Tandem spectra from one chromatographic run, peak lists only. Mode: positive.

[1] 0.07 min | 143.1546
S [>40%]: 79.0180	88.0232. M [10-40%]: 70.0129. W [<10%]: 56.9653	100.1121.

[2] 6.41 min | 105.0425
S [>40%]: 60.0812	64.0162. W [<10%]: 58.0656	61.0845.

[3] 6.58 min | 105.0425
S [>40%]: 60.0812	64.0162. W [<10%]: 58.0656	61.0845.

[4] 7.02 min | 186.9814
S [>40%]: 146.9807. M [10-40%]: 108.0230	119.0140	123.9647	144.9826	172.9780. W [<10%]: 64.9276	100.0759	105.9539	131.0229	140.9519	145.9806	145.9859	147.0312	165.9833	167.9990.

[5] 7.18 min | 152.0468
S [>40%]: 110.0203	111.0204. M [10-40%]: 99.0140	112.0181	113.9639. W [<10%]: 87.0041	88.0043	89.0020	90.0088	97.0097	100.0111	100.0140	100.0288	114.9643	115.9644	120.0258	131.9747	132.0360.

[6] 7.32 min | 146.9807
S [>40%]: 64.0162. M [10-40%]: 123.9647	146.9808. W [<10%]: 64.9277	65.0195	83.0130	92.0182	106.0290	107.0312	115.0344.

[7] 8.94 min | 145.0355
S [>40%]: 64.0162	81.0145	90.0197. M [10-40%]: 72.0093	122.0195. W [<10%]: 60.0449	60.9582	79.0181	80.0160	89.0212	91.0103	99.0249	100.0760	104.0305	118.0654	121.9665	140.9516	145.0356.

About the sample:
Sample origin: Staphylococcus aureus
MS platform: Q Exactive
Preparation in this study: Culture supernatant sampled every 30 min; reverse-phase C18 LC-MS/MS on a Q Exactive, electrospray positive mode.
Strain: USA300
Medium: cation-adjusted Mueller-Hinton broth
Method: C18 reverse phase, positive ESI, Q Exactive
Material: culture supernatant
Time: 150 min
Project: U01 Staphylococcus Aureus USA300 Orbitrap Tandem MS
Repository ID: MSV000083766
